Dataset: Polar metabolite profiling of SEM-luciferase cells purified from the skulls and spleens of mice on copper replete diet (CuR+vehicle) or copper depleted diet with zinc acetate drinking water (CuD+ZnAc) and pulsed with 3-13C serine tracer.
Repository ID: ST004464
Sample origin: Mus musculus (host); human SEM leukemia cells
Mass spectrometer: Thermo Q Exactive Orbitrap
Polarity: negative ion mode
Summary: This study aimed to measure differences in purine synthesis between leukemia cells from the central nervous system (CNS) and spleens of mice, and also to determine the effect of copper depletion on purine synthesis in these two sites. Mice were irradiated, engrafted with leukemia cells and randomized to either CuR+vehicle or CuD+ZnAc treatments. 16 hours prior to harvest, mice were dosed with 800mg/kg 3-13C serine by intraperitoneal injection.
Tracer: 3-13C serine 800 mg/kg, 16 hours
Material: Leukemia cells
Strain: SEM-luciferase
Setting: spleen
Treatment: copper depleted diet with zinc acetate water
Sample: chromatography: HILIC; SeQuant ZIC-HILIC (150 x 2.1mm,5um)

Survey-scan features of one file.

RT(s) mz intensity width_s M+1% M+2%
520 406.010 5.6e6 11 21 -
520 182.010 4.7e6 24 - -
520 687.103 3.5e6 15 39 -
521 313.054 2.2e8 13 18 13
521 153.997 7.5e7 11 - -
521 154.999 2.3e7 36 9 -
521 164.012 1.7e7 11 21 -
521 146.046 1.5e7 13 4 -
521 627.116 1.3e7 10 46 40
521 291.084 1.1e7 11 - -
521 573.033 9.3e6 13 19 -
521 397.000 7.1e6 13 13 -
521 360.047 6.7e6 52 - -
521 505.064 5.1e6 13 - -
521 511.068 4.4e6 16 29 -
521 169.992 3.5e6 110 - -
522 157.022 1.6e7 11 12 -
522 94.981 9.8e6 14 - -
522 309.019 6.2e6 13 - -
523 138.020 1.4e7 14 7 -
523 329.031 9.9e6 11 17 -
524 157.015 5.6e6 44 - -
526 106.996 1.6e7 19 - -
528 339.201 3.5e6 109 21 -
529 339.058 4.9e6 18 - -
531 257.982 8.6e6 103 - -
532 147.030 2.2e7 19 - -
532 137.041 3.3e6 13 - -
534 132.031 4.3e6 14 - -
536 343.996 4.1e6 18 25 -
537 426.956 1.2e7 26 - -
537 315.042 3.5e6 14 - -
538 307.065 7.8e6 16 - -
539 435.079 1.2e7 20 16 5
539 503.056 9.8e6 16 21 -
539 128.036 6.7e6 14 - -
539 112.988 6.5e6 9 - -
539 304.062 6.5e6 14 14 -
540 153.997 8.6e7 21 - -
540 375.039 2.0e7 31 - -
540 506.060 1.2e7 16 19 9
540 123.999 9.8e6 34 - -
540 393.049 5.6e6 37 - -
542 106.996 1.6e7 24 - -
542 75.009 1.1e7 6 - -
542 175.019 6.1e6 7 - -
546 367.053 4.0e7 52 15 4
546 75.009 1.5e7 8 3 -
546 94.981 1.3e7 9 - -
546 352.998 6.8e6 13 12 59
546 325.185 6.2e6 121 - -
546 218.031 4.9e6 52 - -
547 111.009 1.3e7 39 - -
549 117.020 3.6e6 39 - -
550 385.064 1.3e7 50 - -
550 101.025 7.2e6 36 - -
552 94.981 1.2e7 7 - -
552 127.004 1.1e7 10 - -
552 348.002 5.8e6 13 9 -
553 174.041 3.7e6 20 - -
554 87.009 3.6e7 9 - -
555 101.025 1.2e7 6 - -
555 117.020 6.2e6 7 - -
558 277.944 2.3e7 15 8 8
558 339.058 1.1e7 15 12 -
562 391.034 6.0e7 24 - -
562 165.041 2.3e7 24 - -
564 209.031 5.3e7 23 7 2
564 101.025 1.8e7 7 6 -
564 117.020 8.6e6 8 6 -
565 191.020 2.4e8 25 7 1
565 147.030 2.2e8 27 6 1
565 111.009 3.3e7 28 7 1
565 401.059 2.8e7 21 - -
565 99.009 1.7e7 9 5 -
565 419.069 1.4e7 18 14 5
565 85.030 1.2e7 9 6 -
565 89.025 5.1e6 29 - -
565 112.988 3.2e6 13 - -
566 129.020 1.9e8 25 6 -
566 87.009 6.2e7 21 - -
566 127.004 1.1e7 9 - -
566 83.014 5.8e6 25 8 -
566 423.041 5.4e6 22 - -
567 383.048 3.3e7 21 14 3
567 390.038 1.4e7 24 - -
567 94.981 1.2e7 7 - -
567 71.014 4.0e6 24 - -
568 409.044 6.5e7 23 13 5
568 427.055 2.6e7 20 12 -
568 408.048 1.5e7 24 - -
568 392.037 7.8e6 25 - -
568 426.059 6.3e6 20 - -
568 402.062 4.6e6 20 - -
568 405.030 3.8e6 27 - -
572 101.025 1.5e7 15 - -
573 127.004 1.1e7 25 - -
573 341.074 8.1e6 30 13 -
573 105.019 5.9e6 20 - -
573 152.981 3.1e6 36 - -
576 128.036 5.8e6 6 - -
579 85.030 6.9e6 9 - -
580 425.039 8.4e6 28 14 -
581 94.981 1.3e7 23 - -
581 99.009 8.2e6 9 - -
582 207.015 3.1e7 14 6 2
582 75.009 1.8e7 8 2 -
582 105.019 1.5e7 12 5 -
582 176.028 1.0e7 40 - -
582 245.972 7.5e6 22 8 5
582 140.012 3.7e6 23 - -
583 163.025 3.4e7 15 5 1
583 423.024 8.2e6 22 - -
586 87.009 1.0e7 15 - -
589 406.033 5.0e6 27 - -
590 407.029 1.9e7 27 14 -
591 135.030 1.2e7 35 - -
595 127.004 7.6e6 10 - -
596 96.970 5.4e7 23 - -
596 194.947 7.8e6 14 - -
596 176.936 6.9e6 14 - -
596 78.959 6.3e6 20 - -
597 123.999 8.6e6 50 - -
597 101.025 4.1e6 33 - -
598 377.018 3.2e6 16 15 -
603 105.019 8.1e6 10 - -
604 175.025 1.1e8 9 - -
604 133.015 1.3e7 14 5 -
604 365.037 7.3e6 24 - -
604 127.004 6.9e6 12 - -
609 170.994 3.7e6 15 - -
610 115.004 4.8e6 27 - -
610 323.063 3.8e6 36 13 -
611 94.981 1.1e7 33 - -
612 173.010 2.3e7 26 6 -
612 127.004 6.0e6 12 - -
613 175.025 9.6e7 9 - -
613 153.997 7.1e7 9 - -
613 106.996 1.6e7 37 - -
613 123.999 9.0e6 31 - -
613 128.036 5.7e6 24 - -
624 127.004 5.3e6 6 - -
625 135.030 2.5e8 17 4 1
625 423.024 1.6e8 16 13 3
625 207.015 5.5e7 17 7 2
625 422.027 3.8e7 16 - -
626 437.020 3.4e6 14 14 -
637 127.004 4.9e6 6 - -
638 379.034 4.1e6 27 12 -
640 123.999 1.0e7 14 - -
640 96.970 9.7e6 12 - -
640 505.990 3.2e6 13 20 5
640 75.009 3.2e6 33 - -
641 105.019 6.8e6 13 - -
641 391.034 3.3e6 26 16 -
645 129.020 1.1e7 19 - -
645 363.039 5.2e6 22 15 -
646 94.981 1.1e7 9 - -
650 153.997 7.4e7 33 - -
653 128.036 5.2e6 11 - -
654 127.004 4.4e6 35 - -
655 96.970 7.0e6 12 - -
657 175.025 6.3e7 6 - -
658 118.999 1.7e7 14 3 1
660 123.999 1.0e7 19 - -
662 175.025 7.2e7 8 - -
662 147.030 8.3e6 217 - -
664 128.036 5.4e6 9 - -
671 88.988 9.7e6 5 - -
673 153.997 8.6e7 40 - -
673 123.999 1.1e7 23 - -
673 267.036 5.5e6 16 9 3
673 96.970 5.3e6 12 - -
674 94.981 1.1e7 12 - -
675 128.036 5.2e6 20 - -
676 88.988 1.1e8 7 - -
676 209.031 1.6e7 16 7 2
678 165.041 2.8e7 16 6 2
681 307.012 8.5e6 13 9 -
682 88.988 1.2e8 9 2 1
683 220.940 1.2e7 13 4 4
683 148.955 3.2e6 13 - -
687 210.973 3.2e6 16 - -
687 96.960 3.2e6 5 - -
688 175.025 6.6e7 83 - -
688 127.004 3.7e6 77 - -
689 96.970 4.5e6 13 - -
690 154.015 5.9e6 43 - -
693 94.981 1.2e7 44 - -
693 409.044 6.7e6 18 14 4
693 96.960 6.5e6 7 - -
697 125.025 3.7e6 6 - -
697 391.034 3.3e6 27 13 4
699 96.960 7.0e6 15 - -
699 128.036 5.1e6 9 - -
702 154.015 3.8e7 15 6 1
702 123.009 6.5e6 15 6 -
702 124.017 5.6e6 15 8 -
702 128.036 5.1e6 35 - -
702 125.025 5.1e6 12 7 -
